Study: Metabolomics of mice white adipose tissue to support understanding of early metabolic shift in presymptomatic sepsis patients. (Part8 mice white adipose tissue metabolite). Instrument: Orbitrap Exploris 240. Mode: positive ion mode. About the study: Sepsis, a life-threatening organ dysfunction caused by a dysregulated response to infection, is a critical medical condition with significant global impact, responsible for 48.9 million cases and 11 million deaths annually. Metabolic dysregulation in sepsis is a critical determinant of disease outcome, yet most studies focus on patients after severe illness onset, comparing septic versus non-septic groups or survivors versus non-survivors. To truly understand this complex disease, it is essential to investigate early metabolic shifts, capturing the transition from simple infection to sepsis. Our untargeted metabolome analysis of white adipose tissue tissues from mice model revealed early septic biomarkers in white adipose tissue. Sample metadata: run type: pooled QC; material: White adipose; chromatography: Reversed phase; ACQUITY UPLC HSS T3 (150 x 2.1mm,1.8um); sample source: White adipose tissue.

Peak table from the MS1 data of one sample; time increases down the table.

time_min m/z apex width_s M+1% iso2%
14.07 87.083 2.0e5 18 - -
14.08 654.259 5.7e5 49 31 -
14.08 649.303 3.4e5 48 - -
14.08 391.342 1.0e5 7 - -
14.08 320.316 8.0e4 5 - -
14.09 633.280 8.0e4 36 - -
14.09 319.284 6.9e4 11 - -
14.10 408.368 2.1e5 8 - -
14.10 521.829 8.9e4 38 - -
14.11 568.442 8.2e4 9 - -
14.11 160.982 7.3e4 12 - -
14.13 347.316 1.4e5 7 - -
14.13 518.369 1.0e5 8 - -
14.14 364.342 1.4e5 8 - -
14.14 288.290 8.3e4 11 - -
14.16 632.277 2.7e5 45 - -
14.17 297.279 1.7e5 9 - -
14.17 524.416 8.1e4 9 - -
14.17 684.203 7.2e4 4 - -
14.18 152.969 7.5e4 12 - -
14.18 148.097 7.2e4 27 - -
14.18 103.075 7.2e4 20 - -
14.21 285.206 6.9e4 16 - -
14.22 549.507 7.6e4 23 - -
14.22 365.303 7.4e4 45 - -
14.23 554.410 9.8e4 35 - -
14.23 89.085 8.4e4 154 - -
14.23 185.154 7.3e4 14 - -
14.23 380.337 6.8e4 6 - -
14.25 369.384 8.7e4 45 - -
14.25 199.126 8.5e4 34 - -
14.25 609.882 7.8e4 7 - -
14.25 89.964 7.7e4 45 - -
14.25 288.290 7.6e4 4 - -
14.25 125.032 7.3e4 36 - -
14.26 573.358 7.4e4 20 - -
14.27 184.144 7.2e4 7 - -
14.28 452.395 7.8e4 16 - -
14.29 187.133 7.5e4 76 - -
14.32 87.077 2.2e5 25 - -
14.32 719.703 7.7e4 11 - -
14.32 601.374 6.9e4 13 - -
14.33 472.780 7.6e4 64 - -
14.33 700.261 7.3e4 7 - -
14.36 300.290 7.0e4 13 - -
14.36 694.496 7.0e4 4 - -
14.38 457.329 9.6e4 6 - -
14.38 257.248 7.8e4 24 - -
14.38 417.336 7.4e4 11 - -
14.40 207.174 7.8e4 12 - -
14.40 553.116 7.5e4 9 - -
14.40 439.379 7.1e4 24 - -
14.40 608.385 6.9e4 5 - -
14.42 229.143 9.7e4 31 - -
14.42 117.018 9.2e4 4 - -
14.42 287.269 8.4e4 36 - -
14.42 158.962 7.4e4 5 - -
14.42 475.173 7.3e4 10 - -
14.42 199.133 7.2e4 15 - -
14.43 371.226 9.2e4 15 - -
14.43 341.268 8.7e4 5 - -
14.43 313.178 7.3e4 18 - -
14.43 363.251 7.1e4 5 - -
14.44 631.392 9.0e4 16 82 -
14.44 407.186 8.3e4 9 - -
14.44 207.159 7.1e4 11 - -
14.45 97.101 8.3e4 13 - -
14.45 244.227 7.4e4 24 - -
14.47 183.174 8.4e4 31 - -
14.47 70.073 7.1e4 54 - -
14.48 566.570 7.6e4 15 - -
14.48 139.075 7.3e4 8 - -
14.49 356.279 1.8e5 8 - -
14.49 619.527 7.9e4 69 - -
14.49 551.345 7.5e4 13 - -
14.52 503.799 7.5e4 33 - -
14.53 326.147 9.3e4 44 - -
14.53 512.416 8.2e4 41 - -
14.53 521.829 7.7e4 9 - -
14.53 448.350 7.6e4 22 - -
14.53 454.767 6.9e4 5 - -
14.55 246.178 7.4e4 36 - -
14.56 279.232 8.3e4 113 - -
14.58 97.101 6.9e4 6 - -
14.61 185.154 7.1e4 18 - -
14.63 470.812 1.9e5 3 - -
14.63 471.796 1.3e5 6 - -
14.63 334.308 1.3e5 14 - -
14.63 281.247 8.5e4 24 - -
14.66 694.496 1.1e5 12 - -
14.66 446.801 7.0e4 18 - -
14.69 319.284 6.9e4 7 - -
14.70 445.288 7.3e4 10 - -
14.71 150.112 7.0e4 96 - -
14.72 192.008 7.0e4 8 - -
14.73 103.075 7.0e4 22 - -
14.73 177.112 6.9e4 11 - -
14.74 469.329 8.1e4 30 - -
14.74 207.159 7.5e4 15 - -
14.75 543.842 9.5e4 51 - -
14.76 158.962 7.9e4 8 - -
14.76 467.301 6.9e4 3 - -
14.84 412.378 2.6e5 9 - -
14.85 434.852 7.4e4 16 - -
14.85 253.180 7.3e4 33 - -
14.86 655.262 7.1e4 8 - -
14.87 413.382 9.7e4 5 - -
14.88 97.101 7.9e4 14 - -
14.90 503.821 3.0e5 3 - -
14.90 496.421 7.5e4 6 - -
14.93 628.195 2.9e5 8 - -
14.93 601.374 7.4e4 19 - -
14.95 207.174 7.0e4 13 - -
